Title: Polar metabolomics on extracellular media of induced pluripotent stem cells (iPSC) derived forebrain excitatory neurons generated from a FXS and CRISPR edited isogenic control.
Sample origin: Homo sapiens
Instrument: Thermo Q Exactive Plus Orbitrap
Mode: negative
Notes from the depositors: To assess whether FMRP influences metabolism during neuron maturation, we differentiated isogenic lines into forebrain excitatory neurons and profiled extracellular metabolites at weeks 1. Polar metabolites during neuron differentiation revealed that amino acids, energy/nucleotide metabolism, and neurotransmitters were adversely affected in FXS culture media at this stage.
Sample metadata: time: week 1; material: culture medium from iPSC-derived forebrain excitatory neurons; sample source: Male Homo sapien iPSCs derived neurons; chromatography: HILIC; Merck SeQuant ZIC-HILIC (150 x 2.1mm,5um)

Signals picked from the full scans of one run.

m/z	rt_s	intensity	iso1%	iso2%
224.057	393	3.5e4	-	-
229.109	393	3.4e4	-	-
168.041	393	3.3e4	-	-
260.115	393	3.2e4	-	-
256.136	393	3.1e4	-	-
226.092	393	3.1e4	-	-
174.954	393	3.1e4	-	-
208.934	395	6.3e4	-	-
173.957	395	5.6e4	-	-
84.019	395	5.5e4	-	-
236.870	395	3.1e4	-	-
238.128	395	1.1e5	-	-
289.071	396	8.2e4	-	-
156.063	396	8.1e4	-	-
187.097	396	7.7e4	-	-
300.008	396	3.6e4	-	-
231.107	396	3.5e4	-	-
276.109	396	2.9e4	-	-
230.032	396	3.7e4	-	-
339.200	398	8.4e4	17	-
174.062	398	7.6e4	-	-
232.925	398	5.2e4	-	-
346.058	398	5.0e4	-	-
78.966	398	4.3e4	-	-
137.103	398	4.3e4	-	-
254.047	398	3.6e4	-	-
194.043	399	2.3e5	-	-
121.087	399	2.3e5	-	-
235.121	399	2.2e5	-	-
234.036	399	6.0e4	7	-
246.990	399	5.9e4	-	-
131.043	399	5.5e4	-	-
189.041	399	5.4e4	-	-
297.153	399	5.3e4	-	-
157.086	399	4.4e4	-	-
124.970	399	4.1e4	-	-
345.060	399	3.9e4	-	-
238.870	399	3.6e4	-	-
221.067	399	3.5e4	-	-
235.134	399	3.2e4	-	-
165.041	400	6.0e4	-	-
308.127	400	5.2e4	-	-
231.100	400	5.1e4	-	-
181.051	400	5.0e4	-	-
259.095	400	4.9e4	-	-
285.111	400	4.5e4	-	-
238.085	400	4.1e4	-	-
237.871	400	4.1e4	-	-
96.968	400	4.1e4	-	-
147.044	400	4.1e4	-	-
256.120	400	3.3e4	-	-
284.127	400	3.3e4	-	-
260.079	400	3.2e4	-	-
305.127	400	3.0e4	-	-
116.110	402	1.5e5	-	-
117.020	402	1.5e5	-	-
135.970	402	7.8e4	-	-
253.117	402	7.4e4	-	-
115.050	402	6.9e4	-	-
328.102	402	6.3e4	-	-
240.871	402	6.0e4	-	-
72.008	402	5.4e4	-	-
265.148	402	4.9e4	-	-
124.039	402	4.6e4	-	-
100.003	402	3.9e4	-	-
175.025	402	3.4e4	-	-
96.984	402	3.3e4	-	-
223.108	402	3.0e4	-	-
148.062	403	9.4e4	-	-
137.046	403	8.9e4	-	-
144.066	403	6.8e4	-	-
170.118	403	6.8e4	-	-
132.867	403	6.8e4	-	-
123.901	403	4.4e4	-	-
164.065	403	4.4e4	-	-
234.099	403	4.2e4	-	-
134.054	403	4.1e4	-	-
103.039	403	3.9e4	-	-
126.030	403	3.6e4	-	-
331.089	403	3.0e4	-	-
140.071	405	9.7e4	-	-
163.112	405	6.1e4	-	-
113.023	405	5.6e4	-	-
245.992	405	5.2e4	-	-
119.975	405	4.7e4	-	-
309.092	405	3.2e4	-	-
94.971	405	3.0e4	-	-
344.042	405	6.1e4	-	-
119.043	406	7.0e4	-	-
180.041	406	6.1e4	-	-
260.013	406	5.8e4	-	-
136.039	406	3.5e4	-	-
291.094	406	3.5e4	-	-
114.050	408	2.7e5	-	-
168.033	408	2.0e5	-	-
154.048	408	7.0e4	-	-
132.039	408	6.5e4	-	-
244.120	408	4.9e4	-	-
325.144	408	4.9e4	-	-
77.968	408	4.8e4	-	-
362.086	408	4.4e4	-	-
285.077	408	3.2e4	-	-
146.965	409	2.3e5	-	-
114.066	409	1.7e5	-	-
251.101	409	1.3e5	-	-
307.123	409	1.0e5	-	-
114.063	409	9.6e4	-	-
165.091	409	8.9e4	-	-
294.179	409	7.5e4	-	-
269.099	409	5.6e4	-	-
219.098	409	5.0e4	-	-
136.990	409	3.6e4	-	-
221.154	410	8.2e4	-	-
188.023	410	7.0e4	-	-
115.029	410	6.2e4	-	-
339.094	410	5.4e4	-	-
170.081	410	5.3e4	-	-
78.966	410	5.1e4	-	-
143.070	410	5.1e4	-	-
192.066	410	5.1e4	-	-
178.073	410	4.7e4	-	-
187.097	410	4.7e4	-	-
185.154	410	4.1e4	-	-
297.244	410	3.6e4	-	-
288.022	410	3.6e4	-	-
407.255	410	3.3e4	-	-
305.127	410	3.0e4	-	-
117.019	412	1.3e5	-	-
213.078	412	1.1e5	-	-
118.050	412	9.9e4	-	-
242.041	412	9.7e4	-	-
317.112	412	9.4e4	9	-
172.046	412	9.2e4	-	-
139.006	412	8.7e4	-	-
220.083	412	6.8e4	-	-
172.070	412	6.8e4	-	-
147.055	412	6.3e4	-	-
220.101	412	5.1e4	-	-
94.037	412	5.0e4	-	-
333.077	412	4.7e4	-	-
189.089	412	4.7e4	-	-
107.049	412	4.2e4	-	-
270.100	412	3.3e4	-	-
228.100	412	3.0e4	-	-
236.105	412	4.6e4	-	-
119.072	413	1.8e5	-	-
203.013	413	9.5e4	-	-
79.956	413	7.0e4	-	-
166.017	413	6.5e4	-	-
211.097	413	5.7e4	-	-
221.104	413	5.2e4	-	-
184.097	413	4.4e4	-	-
192.077	413	4.2e4	-	-
406.903	413	4.0e4	-	-
427.086	413	4.0e4	19	-
280.132	413	3.4e4	-	-
89.025	413	3.3e4	-	-
252.089	413	3.3e4	-	-
271.120	413	3.1e4	-	-
451.106	413	3.0e4	21	-
105.018	415	2.1e5	-	-
267.066	415	2.0e5	11	-
354.032	415	1.4e5	-	-
96.976	415	1.1e5	-	-
120.995	415	9.2e4	-	-
142.086	415	8.0e4	-	-
223.039	415	5.4e4	-	-
151.039	415	5.3e4	-	-
167.107	415	5.0e4	-	-
236.024	415	3.6e4	-	-
360.052	415	3.1e4	-	-
238.025	415	4.2e4	-	-
391.155	416	2.3e5	-	-
114.016	416	2.1e5	-	-
138.022	416	8.3e4	-	-
119.049	416	7.7e4	-	-
96.968	416	6.0e4	-	-
389.143	416	5.8e4	-	-
279.095	416	5.4e4	-	-
134.060	416	5.1e4	-	-
508.163	416	5.0e4	-	-
97.162	416	4.6e4	-	-
586.180	416	4.1e4	32	-
404.105	416	3.6e4	-	-
335.110	416	3.5e4	-	-
608.162	416	3.3e4	24	-
594.211	416	3.6e4	-	-
522.183	416	3.2e4	22	-
163.039	418	1.4e5	-	-
165.018	418	8.2e4	-	-
427.187	418	7.9e4	-	-
622.212	418	5.5e4	30	-
172.108	419	1.5e5	-	-
405.105	419	1.5e5	25	-
114.095	419	1.2e5	-	-
187.081	419	5.1e4	-	-
259.095	419	5.0e4	-	-
133.991	419	4.8e4	-	-
392.158	419	4.3e4	-	-
162.055	419	4.2e4	-	-
